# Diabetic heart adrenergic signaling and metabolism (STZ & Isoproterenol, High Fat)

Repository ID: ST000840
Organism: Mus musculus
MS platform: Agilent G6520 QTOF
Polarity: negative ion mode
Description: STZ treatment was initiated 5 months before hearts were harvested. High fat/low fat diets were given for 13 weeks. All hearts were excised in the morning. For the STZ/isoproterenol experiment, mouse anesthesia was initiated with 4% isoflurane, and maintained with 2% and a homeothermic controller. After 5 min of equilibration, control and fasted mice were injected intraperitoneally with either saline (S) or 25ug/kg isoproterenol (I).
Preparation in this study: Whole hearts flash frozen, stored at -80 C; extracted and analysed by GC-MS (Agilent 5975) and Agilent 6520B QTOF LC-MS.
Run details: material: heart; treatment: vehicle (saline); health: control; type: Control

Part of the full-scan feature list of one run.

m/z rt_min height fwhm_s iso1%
238.878 10.66 2.4e3 15 -
306.846 10.66 1.5e3 25 -
410.812 10.66 1.3e3 23 -
908.525 10.66 8.2e2 18 -
216.968 10.67 2.4e3 13 -
352.854 10.67 1.7e3 32 -
166.948 10.67 1.1e3 14 -
256.954 10.67 8.9e2 12 -
129.014 10.69 3.4e3 16 -
143.047 10.69 1.6e3 14 -
298.834 10.69 9.5e2 16 -
214.950 10.69 7.9e2 15 -
293.026 10.71 3.6e3 10 -
150.994 10.71 2.9e3 14 -
143.049 10.71 1.6e3 9 -
244.995 10.71 1.4e3 9 -
182.919 10.71 9.9e2 47 -
168.959 10.72 1.8e3 11 -
208.952 10.72 1.5e3 9 -
397.064 10.72 1.3e3 6 -
169.002 10.72 8.1e2 8 -
256.846 10.74 2.4e3 31 -
208.956 10.74 1.6e3 6 -
206.988 10.74 1.3e3 12 -
144.965 10.74 1.1e3 14 -
232.995 10.74 9.9e2 8 -
210.949 10.74 8.6e2 12 -
236.023 10.74 8.4e2 13 -
997.540 10.74 8.1e2 14 57
172.017 10.76 1.3e3 14 -
130.048 10.76 9.8e2 11 -
200.884 10.77 1.8e3 41 -
191.996 10.77 8.8e2 11 -
288.880 10.79 8.3e2 27 -
233.038 10.79 8.0e2 13 -
135.040 10.81 1.1e3 8 -
134.042 10.81 9.7e2 18 -
217.042 10.81 8.5e2 11 -
383.105 10.82 1.8e3 20 -
278.066 10.82 1.3e3 7 -
232.993 10.82 9.5e2 15 -
135.042 10.82 8.1e2 7 -
287.051 10.84 2.0e3 9 -
983.547 10.84 1.8e3 7 -
137.032 10.84 1.7e3 7 -
138.939 10.86 8.5e2 10 -
228.926 10.87 2.4e3 35 -
176.978 10.89 1.7e3 17 -
864.555 10.89 1.4e3 108 -
302.048 10.89 1.2e3 9 -
181.001 10.89 9.3e2 22 -
99.004 10.89 8.2e2 11 -
174.011 10.91 1.2e3 8 -
164.973 10.91 1.2e3 47 -
150.018 10.92 9.0e2 9 -
167.035 10.92 8.6e2 12 -
198.954 10.92 8.4e2 15 -
262.862 10.92 8.4e2 9 -
204.962 10.92 7.9e2 25 -
405.147 10.94 1.5e3 36 -
878.564 10.94 1.3e3 12 56
832.567 10.94 9.5e2 13 59
765.499 10.94 8.3e2 31 -
238.879 10.95 1.9e3 28 -
160.057 10.95 1.2e3 10 -
865.552 10.95 9.6e2 27 -
116.964 10.97 2.8e3 56 -
896.568 10.97 1.0e3 44 -
225.084 11.00 9.8e2 13 -
276.056 11.02 3.8e3 10 14
88.038 11.02 3.0e3 12 -
226.083 11.02 2.6e3 8 21
316.113 11.02 1.7e3 11 -
256.069 11.02 1.6e3 12 -
444.194 11.02 1.4e3 8 -
204.908 11.02 1.2e3 40 -
632.238 11.02 8.0e2 12 -
254.073 11.04 3.8e3 12 -
321.074 11.04 3.5e3 12 -
240.082 11.04 2.8e3 10 -
244.094 11.04 2.7e3 11 -
400.045 11.04 1.5e3 13 35
437.178 11.04 1.4e3 7 -
300.099 11.04 1.3e3 9 -
256.073 11.04 1.2e3 10 -
298.034 11.04 1.2e3 14 -
327.224 11.04 1.1e3 106 -
703.175 11.04 1.1e3 17 30
548.166 11.04 9.6e2 7 -
829.481 11.04 9.2e2 65 -
103.038 11.04 9.1e2 9 -
373.117 11.04 8.8e2 7 -
914.449 11.04 8.7e2 18 -
549.160 11.05 1.9e3 9 31
558.351 11.05 1.4e3 10 -
304.060 11.05 1.3e3 13 -
451.170 11.05 1.1e3 8 -
820.455 11.05 1.1e3 19 61
239.109 11.07 3.8e3 16 -
278.051 11.07 1.4e3 9 -
405.148 11.07 1.3e3 160 -
832.558 11.07 9.3e2 91 -
176.979 11.09 1.7e3 39 -
204.964 11.09 1.1e3 13 -
297.064 11.10 9.0e2 18 -
702.178 11.10 8.6e2 25 -
914.460 11.10 8.0e2 31 -
116.032 11.12 7.9e2 18 -
665.200 11.14 1.3e3 22 41
185.989 11.22 2.3e3 10 -
864.553 11.22 1.9e3 80 -
443.121 11.22 1.1e3 41 -
111.014 11.22 8.7e2 8 -
451.084 11.24 1.1e3 25 -
187.987 11.24 1.1e3 9 -
247.040 11.24 9.1e2 8 -
207.970 11.25 1.5e3 11 -
256.848 11.25 1.1e3 8 -
469.090 11.29 1.9e3 29 23
256.230 11.29 1.4e3 320 -
818.554 11.30 1.5e3 66 -
656.558 11.30 9.2e2 32 -
865.556 11.30 9.1e2 54 56
896.562 11.32 1.1e3 24 -
198.952 11.32 9.4e2 29 -
914.448 11.32 8.8e2 20 -
442.126 11.32 8.5e2 30 -
421.217 11.34 1.6e3 66 -
307.106 11.34 1.2e3 18 -
821.450 11.34 8.1e2 39 -
856.492 11.37 3.1e3 79 -
699.455 11.37 8.2e2 46 -
195.806 11.39 1.2e3 70 -
819.556 11.39 8.0e2 97 -
895.573 11.40 2.9e3 159 -
773.494 11.40 9.0e2 34 -
747.481 11.44 1.1e3 110 -
247.039 11.44 1.1e3 14 -
451.080 11.44 9.5e2 17 -
233.049 11.44 9.4e2 26 -
857.494 11.45 1.9e3 70 32
820.448 11.45 1.4e3 39 -
628.530 11.45 9.1e2 61 -
635.195 11.47 1.3e3 39 54
656.561 11.47 8.2e2 29 -
253.038 11.47 8.1e2 24 -
146.041 11.49 1.6e3 13 -
519.098 11.49 1.5e3 89 -
442.121 11.49 8.6e2 11 -
764.497 11.50 2.3e3 168 -
231.057 11.50 1.8e3 24 -
195.081 11.50 1.7e3 18 -
253.211 11.50 8.5e2 42 -
103.037 11.52 1.5e3 11 -
174.101 11.52 1.2e3 18 -
246.894 11.52 1.0e3 9 -
160.837 11.54 7.7e2 43 -
635.194 11.55 1.3e3 89 -
837.517 11.57 1.1e3 65 -
442.125 11.57 1.0e3 36 -
789.510 11.59 3.4e3 171 38
274.046 11.59 8.4e2 19 -
118.966 11.59 7.9e2 37 -
325.022 11.60 1.2e3 34 -
896.569 11.60 1.2e3 52 -
232.918 11.60 9.3e2 34 -
247.035 11.62 1.7e3 31 -
178.054 11.62 9.9e2 24 -
792.537 11.62 8.7e2 40 -
147.062 11.63 1.6e3 11 -
203.062 11.63 8.0e2 4 -
747.488 11.65 8.3e2 9 -
282.245 11.67 1.5e3 114 -
943.499 11.67 8.7e2 23 -
154.942 11.68 1.7e3 77 -
204.906 11.68 1.3e3 8 -
345.079 11.68 9.0e2 11 -
230.142 11.68 8.3e2 30 -
521.097 11.70 9.5e2 46 -
204.082 11.72 1.4e3 19 -
176.977 11.73 1.2e3 10 -
180.927 11.73 8.1e2 9 -
189.082 11.75 1.3e3 21 -
246.895 11.77 7.8e2 8 -
198.887 11.78 1.1e3 5 -
105.016 11.80 9.8e2 10 -
197.802 11.82 1.5e3 78 -
153.026 11.82 7.9e2 11 -
226.096 11.83 1.7e3 16 -
765.506 11.83 8.2e2 45 -
173.001 11.87 1.6e3 13 -
110.069 11.87 9.9e2 15 -
181.104 11.87 7.7e2 17 -
283.052 11.88 1.5e3 14 -
198.890 11.90 9.3e2 16 -
262.866 11.92 9.1e2 23 -
136.887 11.93 8.3e2 22 -
172.953 11.95 2.9e3 77 -
284.259 11.95 9.2e2 34 -
196.895 11.97 8.7e2 31 -
282.245 12.00 1.2e3 51 -
274.043 12.03 8.8e2 18 -
442.129 12.05 9.2e2 7 -
345.082 12.07 1.1e3 17 -
156.986 12.08 1.4e3 9 -
214.862 12.10 9.7e2 15 -
628.523 12.10 7.9e2 5 -
294.812 12.12 1.1e3 10 -
180.944 12.12 9.2e2 16 -
262.866 12.12 9.0e2 31 -
274.047 12.12 8.5e2 37 -
252.059 12.13 2.9e3 23 -
179.051 12.13 8.3e2 11 -
325.024 12.15 9.6e2 15 -
260.873 12.17 9.0e2 14 -
296.814 12.17 7.9e2 12 -
818.552 12.20 1.2e3 54 -
176.979 12.20 9.6e2 65 -
352.773 12.20 8.9e2 10 -
208.956 12.22 1.2e3 6 -
233.040 12.23 1.1e3 16 -
278.049 12.25 3.3e3 8 -
381.076 12.25 2.7e3 9 19
192.982 12.25 1.8e3 8 -
293.041 12.25 1.0e3 8 -
75.007 12.25 8.6e2 9 -
157.000 12.26 2.9e3 7 -
238.998 12.26 1.3e3 10 -
309.017 12.26 1.0e3 6 -
117.014 12.26 1.0e3 11 -
89.022 12.26 9.2e2 10 -
203.098 12.28 3.9e3 11 -
225.087 12.28 1.7e3 7 -
863.517 12.28 9.5e2 32 -
241.053 12.30 1.5e3 12 -
345.083 12.31 8.1e2 33 -
140.934 12.33 8.4e2 12 -
154.912 12.35 2.4e3 11 -
156.910 12.35 1.0e3 11 -
94.978 12.36 1.1e3 62 -
155.042 12.36 1.1e3 13 -
862.522 12.38 2.4e3 7 -
230.837 12.38 1.1e3 20 -
286.800 12.38 8.7e2 37 -
152.993 12.41 8.9e2 7 -
991.931 12.41 8.0e2 64 -
282.994 12.43 1.0e3 13 -
334.811 12.43 9.7e2 11 -
171.002 12.45 1.4e3 8 -
959.954 12.45 1.4e3 115 -
318.971 12.45 9.9e2 7 -
334.806 12.45 9.4e2 18 -
327.226 12.45 8.6e2 17 -
280.835 12.45 8.6e2 33 -
154.939 12.46 2.1e3 4 -
442.125 12.46 1.5e3 113 -
378.095 12.46 1.1e3 7 -
887.538 12.46 1.0e3 51 -
249.026 12.48 8.9e2 41 -
325.018 12.50 1.1e3 15 -
410.737 12.51 7.7e2 18 -
146.097 12.53 1.0e3 20 -
112.894 12.53 9.6e2 19 -
270.838 12.53 9.2e2 17 -
336.802 12.53 8.0e2 31 -
179.051 12.55 3.7e3 11 11
233.978 12.55 9.2e2 6 -
203.050 12.55 8.6e2 11 -
324.009 12.56 2.2e3 9 -
344.014 12.56 8.2e2 9 -
204.908 12.58 3.4e3 126 -
359.984 12.58 2.2e3 9 -
308.036 12.58 9.5e2 9 -
361.982 12.58 8.5e2 9 -
863.517 12.60 1.0e3 11 -
187.995 12.60 8.9e2 12 -
154.940 12.61 2.5e3 9 -
276.846 12.61 2.4e3 21 -
873.469 12.61 1.4e3 87 52
203.970 12.61 8.2e2 12 -
181.024 12.63 3.5e3 34 -
529.279 12.63 9.1e2 23 55
461.263 12.63 8.2e2 18 -
192.951 12.65 9.8e2 18 -
131.081 12.65 7.8e2 7 -
307.058 12.66 1.4e3 5 -
156.907 12.66 1.2e3 21 -
327.226 12.66 8.5e2 15 -
114.923 12.68 1.8e3 87 -
188.903 12.68 1.0e3 7 -
336.808 12.68 1.0e3 47 -
219.024 12.68 1.0e3 21 -
230.905 12.68 8.5e2 23 -
278.841 12.71 2.1e3 83 -
165.036 12.71 1.4e3 11 -
288.796 12.71 1.1e3 58 -
872.469 12.73 2.4e3 93 -
296.812 12.73 1.8e3 81 -
212.869 12.73 1.3e3 97 -
131.079 12.73 9.3e2 29 -
862.518 12.75 2.0e3 14 -
230.839 12.76 1.5e3 89 -
180.948 12.76 1.1e3 41 -
270.844 12.76 9.2e2 7 -
426.706 12.76 9.2e2 15 -
120.035 12.76 7.9e2 126 -
225.093 12.78 1.6e3 32 -
334.810 12.78 1.2e3 13 -
280.836 12.78 9.3e2 22 -
489.264 12.78 8.4e2 33 -
529.274 12.78 8.4e2 16 -
260.874 12.80 1.4e3 54 -
286.802 12.80 7.9e2 20 -
433.280 12.80 7.7e2 19 -
350.779 12.81 1.4e3 70 -
180.947 12.81 1.2e3 72 -
304.770 12.81 1.1e3 88 -
196.918 12.81 1.1e3 14 -
908.451 12.81 7.8e2 39 -
441.123 12.83 3.7e3 126 -
416.751 12.83 1.1e3 43 -
260.876 12.83 1.1e3 13 -
254.875 12.83 8.1e2 10 -
276.847 12.85 2.5e3 90 -
862.513 12.85 1.6e3 8 50
248.967 12.85 1.4e3 145 -
896.574 12.85 8.8e2 36 -
172.953 12.86 3.2e3 32 -
308.092 12.86 1.5e3 8 -
312.786 12.89 1.6e3 79 -
222.880 12.89 1.6e3 92 -
230.906 12.89 1.1e3 31 -
214.866 12.89 1.0e3 64 -
896.566 12.89 7.9e2 27 -
862.526 12.91 1.9e3 9 -
366.753 12.91 1.4e3 78 -
432.726 12.91 1.2e3 75 -
110.896 12.93 3.2e3 104 -
358.791 12.93 2.0e3 70 -
352.775 12.94 1.6e3 88 -
270.841 12.94 1.0e3 35 -
198.902 12.94 8.2e2 9 -
294.814 12.96 3.5e3 95 -
132.935 12.96 2.7e3 112 -
374.767 12.98 1.3e3 39 -
503.267 12.98 8.9e2 24 -
114.977 12.99 1.8e3 68 -
414.757 12.99 7.8e2 47 -
337.071 13.01 1.4e3 10 -
280.838 13.01 7.8e2 20 -
310.788 13.03 2.8e3 79 -
337.068 13.03 9.4e2 9 -
156.909 13.04 1.7e3 71 -
188.899 13.04 1.5e3 57 -
256.229 13.04 1.4e3 7 -
290.080 13.04 1.3e3 8 -
342.818 13.06 1.4e3 91 -
433.281 13.06 1.0e3 13 -
863.496 13.06 8.1e2 11 -
195.045 13.08 3.0e3 14 -
196.918 13.08 1.2e3 32 -
145.057 13.08 9.8e2 16 -
515.272 13.08 8.9e2 43 -
863.531 13.08 8.4e2 25 -
370.745 13.09 1.3e3 50 -
282.245 13.09 1.2e3 52 -
192.952 13.09 1.0e3 40 -
368.747 13.11 1.9e3 84 -
443.122 13.11 1.7e3 142 -
489.259 13.11 8.0e2 7 -
292.820 13.13 2.3e3 69 -
252.885 13.13 9.0e2 56 -
503.261 13.13 8.3e2 10 -
156.986 13.16 3.2e3 87 -
327.222 13.19 8.5e2 32 -
238.855 13.21 2.5e3 78 -
334.811 13.21 8.0e2 14 -
228.842 13.23 1.6e3 84 -
196.916 13.23 9.2e2 8 -
210.910 13.23 8.8e2 18 -
312.789 13.24 1.3e3 13 -
416.749 13.24 9.6e2 32 -
60.992 13.26 2.0e3 67 -
334.817 13.28 7.9e2 14 -
249.022 13.29 9.3e2 16 -
117.015 13.31 1.6e3 10 -
260.110 13.31 1.6e3 10 -
384.717 13.33 8.1e2 10 -
489.265 13.34 9.6e2 32 -
116.032 13.34 9.2e2 11 -
302.774 13.34 8.8e2 58 -
958.220 13.38 8.4e2 14 -
503.260 13.38 8.4e2 10 -
531.275 13.38 8.1e2 16 -
288.797 13.39 1.2e3 12 -
336.805 13.39 1.0e3 34 -
136.932 13.39 9.0e2 76 -
270.842 13.41 8.9e2 36 -
280.229 13.43 1.6e3 94 -
515.268 13.44 7.8e2 33 -
